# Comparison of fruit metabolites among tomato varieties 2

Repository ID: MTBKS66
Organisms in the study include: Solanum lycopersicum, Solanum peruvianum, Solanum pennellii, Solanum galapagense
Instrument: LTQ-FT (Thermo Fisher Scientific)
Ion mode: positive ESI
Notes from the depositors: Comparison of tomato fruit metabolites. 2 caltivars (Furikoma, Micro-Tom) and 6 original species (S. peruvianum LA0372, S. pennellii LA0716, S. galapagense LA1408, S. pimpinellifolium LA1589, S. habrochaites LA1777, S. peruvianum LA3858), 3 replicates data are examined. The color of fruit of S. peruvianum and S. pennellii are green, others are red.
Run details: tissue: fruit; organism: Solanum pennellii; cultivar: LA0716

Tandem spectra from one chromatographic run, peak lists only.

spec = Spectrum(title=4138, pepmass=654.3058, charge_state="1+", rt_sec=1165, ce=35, mass_to_charge=np.array([221.070, 222.203, 236.236, 251.273, 265.124, 293.093, 337.323, 351.253, 384.230, 402.287, 416.365, 433.301, 473.244, 474.265, 490.358, 623.902, 636.279, 637.333]), rel_int=np.array([2, 20, 1, 4, 3, 2, 2, 1, 3, 51, 5, 9, 100, 23, 1, 3, 24, 22]))

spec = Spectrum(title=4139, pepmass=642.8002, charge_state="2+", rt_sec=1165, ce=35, mass_to_charge=np.array([260.213, 355.283, 383.120, 397.158, 414.571, 430.261, 431.171, 468.242, 496.140, 513.320, 567.451, 578.386, 598.309, 610.278, 614.167, 624.263, 625.398, 787.171]), rel_int=np.array([17, 7, 31, 14, 9, 30, 6, 16, 100, 6, 6, 7, 7, 9, 32, 38, 40, 7]))

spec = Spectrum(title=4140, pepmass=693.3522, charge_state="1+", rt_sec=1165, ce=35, mass_to_charge=np.array([220.142, 222.197, 291.246, 293.229, 383.173, 440.324, 441.352, 454.333, 455.293, 458.311, 472.233, 511.301, 529.338, 531.255, 622.271, 623.419, 675.367, 676.364]), rel_int=np.array([8, 22, 9, 53, 7, 7, 11, 5, 8, 15, 10, 46, 100, 54, 94, 5, 18, 53]))

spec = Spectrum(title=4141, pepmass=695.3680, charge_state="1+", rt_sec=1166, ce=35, mass_to_charge=np.array([222.141, 223.180, 236.092, 293.219, 294.298, 443.439, 456.699, 457.370, 474.274, 513.226, 530.812, 531.497, 532.496, 533.474, 624.245, 677.428, 678.395, 679.444]), rel_int=np.array([87, 5, 5, 100, 5, 3, 3, 31, 45, 21, 11, 52, 6, 6, 16, 23, 44, 3]))

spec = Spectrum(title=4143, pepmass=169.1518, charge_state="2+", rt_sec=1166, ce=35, mass_to_charge=np.array([81.025, 84.153, 86.274, 101.176, 123.098, 124.135, 125.014, 128.147, 133.344, 137.268, 141.007, 142.166, 151.136, 152.194, 160.264, 191.947, 214.011, 268.361]), rel_int=np.array([8, 9, 29, 12, 100, 14, 22, 12, 21, 69, 43, 16, 33, 8, 44, 10, 11, 32]))

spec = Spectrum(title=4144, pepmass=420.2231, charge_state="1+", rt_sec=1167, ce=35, mass_to_charge=np.array([172.067, 218.863, 239.859, 245.226, 258.286, 272.994, 286.069, 292.314, 292.972, 329.965, 341.953, 358.419, 371.361, 384.684, 390.398, 395.175, 402.156, 403.239]), rel_int=np.array([2, 2, 4, 3, 100, 10, 5, 4, 4, 7, 4, 7, 4, 3, 2, 8, 20, 21]))

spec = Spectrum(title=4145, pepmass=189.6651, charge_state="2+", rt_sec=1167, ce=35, mass_to_charge=np.array([118.119, 119.193, 133.144, 143.113, 144.210, 145.071, 146.203, 147.113, 147.939, 156.182, 159.108, 160.006, 161.090, 162.133, 171.092, 172.158, 173.081, 174.174]), rel_int=np.array([2, 6, 4, 7, 4, 9, 4, 30, 2, 3, 8, 3, 10, 2, 100, 16, 4, 6]))

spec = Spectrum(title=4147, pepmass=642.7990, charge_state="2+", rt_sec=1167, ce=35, mass_to_charge=np.array([260.140, 284.127, 355.152, 383.080, 397.032, 413.539, 429.318, 430.350, 448.845, 468.249, 478.268, 496.178, 513.176, 599.295, 610.168, 614.266, 624.283, 625.315]), rel_int=np.array([13, 13, 25, 46, 27, 14, 19, 39, 12, 17, 17, 100, 40, 18, 28, 54, 90, 69]))

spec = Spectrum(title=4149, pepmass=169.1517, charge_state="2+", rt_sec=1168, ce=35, mass_to_charge=np.array([80.939, 95.152, 100.113, 109.235, 111.156, 113.148, 123.221, 123.875, 128.359, 133.066, 137.147, 139.059, 141.114, 151.005, 152.263, 155.305, 160.166, 161.201]), rel_int=np.array([13, 10, 6, 35, 10, 12, 50, 6, 10, 15, 7, 7, 37, 100, 17, 8, 8, 28]))

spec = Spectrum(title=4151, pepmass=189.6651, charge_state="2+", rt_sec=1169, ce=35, mass_to_charge=np.array([86.201, 109.245, 119.115, 133.172, 143.169, 144.048, 145.114, 146.040, 147.116, 147.988, 148.955, 154.290, 156.275, 159.184, 161.189, 162.052, 171.107, 172.254]), rel_int=np.array([3, 4, 8, 5, 6, 4, 11, 6, 30, 9, 4, 4, 4, 12, 15, 5, 100, 14]))

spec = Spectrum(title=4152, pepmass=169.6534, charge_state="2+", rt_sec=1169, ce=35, mass_to_charge=np.array([71.855, 81.034, 95.071, 108.798, 110.127, 113.179, 123.279, 127.031, 128.877, 141.255, 142.077, 143.117, 146.165, 151.107, 152.091, 153.118, 161.251, 267.112]), rel_int=np.array([7, 16, 9, 11, 11, 8, 40, 7, 14, 13, 18, 31, 9, 81, 19, 10, 100, 16]))

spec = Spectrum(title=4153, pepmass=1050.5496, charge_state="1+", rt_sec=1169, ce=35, mass_to_charge=np.array([414.333, 432.413, 576.440, 594.418, 870.475, 900.452, 918.444, 1032.407]), rel_int=np.array([7, 2, 3, 2, 1, 2, 2, 100]))

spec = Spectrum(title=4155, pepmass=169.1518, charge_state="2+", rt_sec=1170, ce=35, mass_to_charge=np.array([95.346, 97.122, 107.283, 109.273, 123.139, 124.010, 125.201, 126.959, 136.043, 146.830, 148.060, 151.265, 153.128, 160.051, 160.797, 214.071, 226.402, 234.126]), rel_int=np.array([25, 21, 8, 40, 12, 4, 42, 7, 7, 6, 7, 44, 5, 13, 100, 10, 6, 10]))

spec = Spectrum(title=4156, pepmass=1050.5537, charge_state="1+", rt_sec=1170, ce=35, mass_to_charge=np.array([414.395, 432.428, 435.211, 576.434, 594.347, 888.446, 900.453, 918.499, 1032.492]), rel_int=np.array([6, 3, 1, 3, 2, 1, 1, 1, 100]))

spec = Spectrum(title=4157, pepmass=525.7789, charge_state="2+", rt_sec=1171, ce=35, mass_to_charge=np.array([188.344, 222.311, 223.216, 250.878, 282.224, 335.018, 351.096, 371.181, 393.443, 468.930, 476.317, 481.117, 482.318, 489.736, 493.326, 494.765, 507.361, 517.801]), rel_int=np.array([18, 18, 21, 9, 25, 8, 7, 11, 16, 8, 21, 21, 16, 21, 17, 17, 100, 14]))

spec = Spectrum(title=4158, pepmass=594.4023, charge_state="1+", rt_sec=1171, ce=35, mass_to_charge=np.array([255.284, 435.267, 576.386, 577.305]), rel_int=np.array([1, 5, 100, 10]))

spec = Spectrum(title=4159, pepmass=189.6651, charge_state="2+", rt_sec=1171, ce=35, mass_to_charge=np.array([80.924, 105.197, 119.184, 134.169, 143.287, 144.167, 145.227, 146.161, 147.147, 148.932, 160.541, 161.218, 162.153, 171.178, 172.144, 174.277, 175.226, 181.345]), rel_int=np.array([4, 8, 10, 5, 4, 8, 17, 4, 35, 4, 6, 38, 4, 100, 11, 11, 4, 7]))

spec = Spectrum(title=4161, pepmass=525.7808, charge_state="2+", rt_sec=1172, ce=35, mass_to_charge=np.array([222.345, 224.272, 248.213, 296.250, 312.457, 313.954, 373.407, 429.224, 451.401, 452.040, 459.145, 463.379, 467.583, 502.891, 507.365, 508.325, 803.224, 966.958]), rel_int=np.array([11, 12, 19, 9, 9, 14, 16, 29, 21, 9, 9, 15, 22, 38, 100, 16, 12, 30]))

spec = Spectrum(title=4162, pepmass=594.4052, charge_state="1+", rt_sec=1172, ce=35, mass_to_charge=np.array([255.275, 435.302, 576.437, 577.273]), rel_int=np.array([2, 5, 100, 11]))

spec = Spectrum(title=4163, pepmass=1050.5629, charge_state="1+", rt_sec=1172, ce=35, mass_to_charge=np.array([414.368, 415.287, 432.412, 576.434, 594.289, 900.521, 918.457, 1032.447]), rel_int=np.array([6, 1, 2, 3, 2, 2, 2, 100]))

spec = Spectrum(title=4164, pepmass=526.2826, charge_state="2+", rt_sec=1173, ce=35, mass_to_charge=np.array([251.088, 303.896, 351.903, 401.066, 460.824, 481.382, 495.795, 507.378, 508.282, 510.380, 514.354, 518.138, 659.323, 668.139, 750.129, 797.049, 803.545, 940.824]), rel_int=np.array([16, 13, 13, 17, 35, 33, 20, 100, 14, 24, 38, 20, 22, 16, 13, 22, 25, 44]))

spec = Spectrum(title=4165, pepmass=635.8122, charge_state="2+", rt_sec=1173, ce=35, mass_to_charge=np.array([221.276, 222.241, 384.275, 394.001, 397.266, 415.111, 472.460, 474.273, 501.218, 536.873, 547.301, 575.317, 576.481, 603.350, 617.258, 618.282, 619.165, 745.560]), rel_int=np.array([67, 65, 30, 20, 32, 39, 41, 35, 20, 24, 19, 33, 100, 24, 65, 47, 39, 22]))

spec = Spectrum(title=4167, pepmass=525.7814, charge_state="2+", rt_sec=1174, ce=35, mass_to_charge=np.array([161.176, 249.346, 351.107, 364.192, 371.480, 445.871, 452.041, 456.288, 460.886, 467.192, 471.788, 479.101, 489.358, 505.715, 507.246, 508.606, 518.277, 887.300]), rel_int=np.array([12, 18, 20, 11, 13, 22, 24, 11, 17, 32, 9, 21, 18, 18, 100, 19, 20, 22]))

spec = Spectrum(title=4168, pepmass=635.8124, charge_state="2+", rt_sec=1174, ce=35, mass_to_charge=np.array([221.171, 222.149, 384.260, 397.133, 415.374, 472.290, 473.427, 536.543, 545.409, 554.223, 554.899, 564.418, 575.278, 576.314, 602.855, 617.332, 618.275, 619.351]), rel_int=np.array([55, 29, 41, 79, 32, 32, 20, 57, 61, 37, 31, 30, 38, 100, 24, 85, 43, 22]))

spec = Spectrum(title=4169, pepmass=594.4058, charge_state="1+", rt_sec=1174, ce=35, mass_to_charge=np.array([255.294, 435.346, 576.397, 577.245]), rel_int=np.array([1, 4, 100, 11]))

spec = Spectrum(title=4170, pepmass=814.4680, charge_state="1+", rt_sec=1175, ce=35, mass_to_charge=np.array([545.328, 574.401, 592.502, 634.313, 652.446, 754.497, 796.404]), rel_int=np.array([2, 7, 7, 4, 3, 100, 2]))

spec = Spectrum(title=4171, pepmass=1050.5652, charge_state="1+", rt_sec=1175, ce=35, mass_to_charge=np.array([414.394, 432.375, 576.399, 594.359, 900.482, 918.467, 1032.493]), rel_int=np.array([7, 3, 4, 2, 2, 2, 100]))

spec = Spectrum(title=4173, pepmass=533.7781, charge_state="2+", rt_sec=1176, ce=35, mass_to_charge=np.array([360.148, 371.164, 387.193, 405.416, 430.350, 439.383, 459.356, 466.735, 481.854, 488.150, 497.829, 515.306, 516.292, 519.308, 524.835, 592.361, 740.371, 942.054]), rel_int=np.array([10, 35, 100, 14, 18, 8, 22, 12, 12, 29, 14, 28, 36, 15, 11, 29, 10, 10]))

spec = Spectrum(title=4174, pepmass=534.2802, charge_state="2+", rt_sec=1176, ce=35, mass_to_charge=np.array([284.233, 301.965, 308.197, 371.942, 387.253, 431.276, 459.319, 480.581, 488.190, 493.943, 498.507, 501.572, 503.226, 516.206, 516.984, 520.091, 686.250, 1030.385]), rel_int=np.array([4, 2, 2, 2, 100, 2, 2, 3, 3, 3, 4, 2, 2, 17, 2, 3, 3, 3]))

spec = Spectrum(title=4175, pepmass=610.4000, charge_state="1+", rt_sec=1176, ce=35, mass_to_charge=np.array([195.089, 196.180, 236.051, 237.125, 365.119, 366.195, 368.253, 369.354, 397.221, 398.218, 436.155, 437.144, 448.215, 449.192, 450.246, 578.248, 592.355, 593.337]), rel_int=np.array([13, 6, 8, 4, 5, 9, 6, 12, 46, 98, 8, 16, 45, 100, 5, 33, 10, 4]))

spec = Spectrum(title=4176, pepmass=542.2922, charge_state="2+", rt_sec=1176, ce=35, mass_to_charge=np.array([286.482, 341.211, 422.973, 425.819, 432.259, 461.080, 488.352, 505.079, 519.833, 523.607, 524.306, 525.215, 570.199, 595.449, 599.068, 737.633, 819.574, 835.548]), rel_int=np.array([47, 42, 50, 48, 59, 55, 62, 60, 48, 52, 100, 52, 48, 46, 43, 76, 47, 97]))

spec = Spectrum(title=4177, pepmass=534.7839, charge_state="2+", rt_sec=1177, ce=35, mass_to_charge=np.array([266.007, 284.239, 308.076, 369.116, 387.144, 388.034, 405.156, 454.269, 468.689, 469.452, 488.436, 489.463, 495.499, 506.096, 516.260, 517.233, 594.319, 1030.412]), rel_int=np.array([2, 7, 4, 4, 100, 2, 7, 2, 2, 2, 4, 2, 2, 2, 16, 8, 3, 2]))

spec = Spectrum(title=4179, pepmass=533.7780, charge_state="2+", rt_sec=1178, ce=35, mass_to_charge=np.array([336.221, 340.049, 358.437, 371.188, 387.193, 429.678, 430.351, 466.449, 474.635, 479.680, 488.199, 502.229, 515.226, 516.048, 519.448, 525.006, 592.536, 1028.673]), rel_int=np.array([14, 27, 12, 19, 100, 14, 24, 12, 14, 13, 14, 14, 35, 32, 18, 16, 42, 15]))

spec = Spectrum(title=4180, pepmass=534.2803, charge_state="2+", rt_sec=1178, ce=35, mass_to_charge=np.array([253.095, 284.258, 302.076, 360.263, 363.542, 387.254, 404.853, 460.130, 488.300, 498.366, 516.179, 517.242, 522.238, 525.305, 615.208, 638.696, 1029.625, 1030.547]), rel_int=np.array([3, 5, 4, 4, 3, 100, 4, 3, 4, 4, 15, 7, 3, 5, 4, 6, 5, 7]))

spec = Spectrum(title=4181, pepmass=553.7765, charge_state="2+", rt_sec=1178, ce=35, mass_to_charge=np.array([425.956, 457.313, 461.632, 472.404, 490.594, 520.277, 529.807, 534.018, 541.662, 575.509, 622.080, 631.882, 668.393, 676.942, 681.920, 690.350, 701.372, 733.100]), rel_int=np.array([90, 53, 35, 27, 26, 26, 28, 27, 45, 97, 27, 45, 32, 36, 34, 100, 74, 46]))

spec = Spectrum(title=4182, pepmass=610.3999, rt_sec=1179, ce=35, mass_to_charge=np.array([195.134, 196.144, 224.207, 236.223, 365.273, 366.256, 368.240, 369.261, 397.200, 398.204, 436.158, 437.158, 448.197, 449.212, 450.362, 578.303, 592.334, 593.335]), rel_int=np.array([13, 6, 3, 8, 6, 14, 5, 9, 44, 98, 6, 14, 49, 100, 3, 35, 11, 6]))

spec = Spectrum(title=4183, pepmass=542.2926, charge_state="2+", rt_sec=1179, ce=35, mass_to_charge=np.array([219.482, 316.370, 394.677, 413.286, 439.510, 446.079, 456.926, 460.399, 468.830, 472.648, 475.964, 476.729, 511.754, 524.161, 532.877, 567.753, 700.760, 835.368]), rel_int=np.array([10, 10, 12, 10, 10, 13, 63, 39, 11, 17, 25, 32, 12, 100, 23, 12, 11, 29]))

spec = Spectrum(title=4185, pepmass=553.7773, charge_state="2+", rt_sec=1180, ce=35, mass_to_charge=np.array([392.394, 457.397, 466.171, 468.485, 481.475, 530.583, 533.577, 535.529, 575.200, 583.288, 607.727, 631.874, 676.553, 682.585, 690.330, 690.969, 701.961, 725.016]), rel_int=np.array([49, 23, 23, 32, 24, 29, 23, 35, 56, 29, 28, 64, 69, 29, 100, 26, 45, 24]))

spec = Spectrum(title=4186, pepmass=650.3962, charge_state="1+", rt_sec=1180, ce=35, mass_to_charge=np.array([255.257, 363.255, 398.207, 435.361, 507.348, 543.267, 555.385, 561.239, 572.436, 590.328, 603.346, 632.184, 633.273]), rel_int=np.array([3, 1, 2, 3, 1, 1, 3, 10, 34, 97, 10, 100, 1]))

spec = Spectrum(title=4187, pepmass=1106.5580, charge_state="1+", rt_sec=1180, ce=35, mass_to_charge=np.array([410.242, 428.419, 441.230, 470.360, 488.346, 590.518, 603.198, 956.445, 973.674, 974.579, 1028.400, 1045.657, 1046.483, 1070.451, 1088.444]), rel_int=np.array([1, 2, 4, 1, 1, 1, 4, 2, 1, 2, 2, 3, 18, 2, 100]))

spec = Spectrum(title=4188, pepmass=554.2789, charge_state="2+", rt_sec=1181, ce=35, mass_to_charge=np.array([392.268, 425.750, 426.721, 466.305, 489.931, 498.376, 508.486, 524.317, 530.822, 536.124, 542.526, 547.801, 575.767, 632.279, 677.152, 691.066, 701.791, 733.623]), rel_int=np.array([54, 36, 40, 32, 43, 80, 73, 33, 36, 41, 82, 67, 30, 62, 31, 100, 36, 47]))

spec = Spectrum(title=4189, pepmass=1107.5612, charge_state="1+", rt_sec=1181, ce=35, mass_to_charge=np.array([410.318, 428.442, 429.381, 441.090, 442.250, 470.284, 471.445, 488.357, 603.385, 604.295, 915.464, 975.566, 1028.631, 1046.446, 1047.512, 1071.510, 1088.422, 1089.534]), rel_int=np.array([2, 3, 2, 4, 3, 2, 2, 1, 1, 1, 2, 2, 1, 12, 24, 2, 37, 100]))

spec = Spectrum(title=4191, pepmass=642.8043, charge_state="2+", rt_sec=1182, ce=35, mass_to_charge=np.array([317.004, 318.172, 398.165, 399.141, 417.036, 429.255, 430.330, 443.287, 449.533, 460.149, 479.062, 480.093, 481.197, 567.506, 610.153, 613.785, 624.837, 744.438]), rel_int=np.array([7, 15, 2, 2, 2, 5, 11, 3, 2, 2, 31, 100, 5, 2, 3, 2, 5, 2]))

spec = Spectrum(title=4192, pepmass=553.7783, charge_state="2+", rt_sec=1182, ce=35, mass_to_charge=np.array([378.269, 397.399, 426.032, 437.247, 468.097, 488.336, 533.551, 544.229, 575.511, 622.994, 623.854, 631.809, 632.644, 681.635, 690.665, 691.322, 701.144, 821.152]), rel_int=np.array([46, 26, 42, 25, 59, 41, 30, 30, 38, 25, 27, 100, 28, 39, 91, 26, 29, 72]))

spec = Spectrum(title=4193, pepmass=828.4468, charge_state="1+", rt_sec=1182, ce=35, mass_to_charge=np.array([519.235, 606.317, 666.329, 721.273, 750.470, 768.357, 810.322]), rel_int=np.array([1, 35, 100, 1, 5, 46, 5]))

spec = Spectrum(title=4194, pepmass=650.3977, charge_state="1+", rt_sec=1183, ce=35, mass_to_charge=np.array([255.306, 399.229, 435.313, 507.334, 561.296, 572.351, 590.276, 603.202, 632.280]), rel_int=np.array([3, 1, 5, 2, 10, 9, 100, 2, 33]))

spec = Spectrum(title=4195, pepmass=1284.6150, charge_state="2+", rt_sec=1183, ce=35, mass_to_charge=np.array([444.558, 504.477, 588.426, 606.467, 666.349, 750.540, 768.301, 828.461, 990.492, 1062.472, 1092.457, 1104.327, 1121.885, 1122.505, 1152.397, 1206.418, 1224.479, 1266.451]), rel_int=np.array([8, 7, 11, 31, 13, 4, 18, 6, 4, 30, 4, 3, 11, 100, 10, 10, 72, 7]))

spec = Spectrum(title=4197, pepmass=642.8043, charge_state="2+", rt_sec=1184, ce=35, mass_to_charge=np.array([317.130, 318.211, 397.107, 398.222, 429.660, 430.323, 448.289, 449.357, 451.927, 471.243, 479.075, 480.117, 610.442, 614.282, 615.088, 624.386, 625.435, 912.550]), rel_int=np.array([16, 13, 5, 8, 9, 39, 4, 6, 6, 8, 19, 100, 5, 9, 9, 13, 18, 4]))

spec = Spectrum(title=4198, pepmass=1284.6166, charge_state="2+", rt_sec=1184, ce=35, mass_to_charge=np.array([444.478, 504.160, 570.425, 606.366, 648.421, 666.331, 738.434, 750.526, 768.461, 828.343, 930.684, 990.248, 1062.391, 1122.395, 1152.439, 1206.356, 1224.538, 1266.546]), rel_int=np.array([10, 5, 3, 26, 4, 9, 4, 3, 12, 8, 3, 4, 37, 100, 4, 8, 52, 10]))

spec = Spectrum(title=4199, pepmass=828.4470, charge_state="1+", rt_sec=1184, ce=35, mass_to_charge=np.array([507.150, 606.272, 666.299, 750.430, 768.311, 810.458]), rel_int=np.array([1, 31, 100, 3, 27, 3]))

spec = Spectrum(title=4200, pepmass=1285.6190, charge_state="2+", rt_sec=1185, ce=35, mass_to_charge=np.array([444.275, 445.396, 504.288, 606.331, 607.340, 666.215, 768.516, 828.326, 930.326, 990.557, 1062.383, 1063.404, 1122.374, 1123.460, 1203.749, 1224.474, 1225.459, 1267.419]), rel_int=np.array([6, 3, 5, 8, 4, 5, 3, 2, 3, 4, 19, 11, 100, 35, 4, 6, 16, 3]))

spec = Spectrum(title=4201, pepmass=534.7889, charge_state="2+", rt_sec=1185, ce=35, mass_to_charge=np.array([246.189, 256.264, 294.109, 295.434, 372.374, 387.301, 401.535, 457.294, 477.560, 478.300, 517.468, 583.068, 594.450, 691.649, 801.369, 802.403, 885.422, 1030.474]), rel_int=np.array([25, 27, 53, 54, 34, 100, 30, 67, 34, 31, 63, 64, 61, 42, 28, 22, 27, 53]))

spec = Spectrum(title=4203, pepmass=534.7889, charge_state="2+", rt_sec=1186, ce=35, mass_to_charge=np.array([253.031, 255.246, 327.800, 345.111, 372.382, 387.258, 388.078, 414.148, 453.956, 467.526, 469.540, 475.182, 517.076, 519.343, 520.210, 574.416, 673.994, 1031.417]), rel_int=np.array([19, 31, 25, 13, 17, 22, 16, 19, 15, 16, 25, 16, 100, 14, 36, 19, 26, 27]))

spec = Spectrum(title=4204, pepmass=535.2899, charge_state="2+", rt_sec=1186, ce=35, mass_to_charge=np.array([372.487, 373.376, 404.450, 415.703, 435.209, 440.104, 456.327, 460.220, 469.032, 498.378, 517.081, 517.996, 519.905, 520.712, 576.029, 802.358, 1030.556, 1032.520]), rel_int=np.array([73, 20, 46, 14, 18, 18, 21, 34, 43, 32, 20, 26, 43, 82, 23, 16, 100, 22]))

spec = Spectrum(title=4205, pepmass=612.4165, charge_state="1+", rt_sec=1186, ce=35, mass_to_charge=np.array([193.978, 253.213, 321.088, 340.049, 384.728, 398.265, 431.285, 432.508, 450.238, 451.297, 465.380, 532.159, 536.167, 544.732, 545.417, 578.502, 580.345, 594.055]), rel_int=np.array([19, 16, 15, 13, 21, 23, 39, 32, 61, 90, 77, 18, 50, 100, 50, 24, 63, 23]))

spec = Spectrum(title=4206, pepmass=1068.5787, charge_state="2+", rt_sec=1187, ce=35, mass_to_charge=np.array([413.344, 432.456, 593.254, 594.418, 738.721, 743.348, 760.326, 922.226, 1021.507, 1032.504, 1034.145, 1050.423, 1137.751, 1610.507]), rel_int=np.array([2, 3, 2, 6, 2, 2, 5, 5, 2, 14, 2, 100, 2, 2]))

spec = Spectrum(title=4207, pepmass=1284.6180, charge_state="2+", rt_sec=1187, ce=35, mass_to_charge=np.array([444.322, 504.292, 570.724, 588.271, 606.353, 666.384, 768.361, 810.500, 828.412, 942.400, 990.320, 1062.571, 1104.647, 1122.478, 1152.687, 1206.363, 1224.567, 1266.540]), rel_int=np.array([13, 8, 2, 3, 29, 13, 16, 4, 3, 3, 7, 27, 3, 100, 4, 7, 90, 6]))

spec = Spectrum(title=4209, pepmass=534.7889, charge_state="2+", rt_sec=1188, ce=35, mass_to_charge=np.array([162.219, 354.244, 387.216, 387.855, 401.516, 415.011, 457.297, 460.243, 460.957, 468.799, 499.358, 516.288, 517.206, 526.396, 660.398, 889.476, 981.646, 1030.188]), rel_int=np.array([22, 44, 80, 25, 45, 60, 28, 23, 23, 41, 26, 100, 70, 23, 30, 26, 25, 61]))

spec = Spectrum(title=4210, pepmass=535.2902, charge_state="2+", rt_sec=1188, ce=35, mass_to_charge=np.array([176.162, 344.988, 363.008, 387.741, 456.674, 462.474, 468.875, 469.678, 520.372, 524.456, 559.091, 574.306, 659.303, 915.055, 944.343, 1030.507, 1031.494, 1032.501]), rel_int=np.array([26, 18, 29, 51, 17, 19, 100, 31, 41, 22, 34, 20, 33, 20, 39, 95, 60, 75]))

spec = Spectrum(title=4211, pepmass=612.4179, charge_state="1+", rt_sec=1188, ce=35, mass_to_charge=np.array([398.310, 399.193, 399.953, 449.428, 450.202, 451.256, 458.442, 532.141, 532.938, 535.836, 536.606, 544.810, 545.472, 554.027, 575.825, 580.793, 594.406, 602.750]), rel_int=np.array([37, 23, 35, 22, 47, 52, 10, 28, 14, 45, 13, 100, 25, 21, 12, 12, 65, 68]))
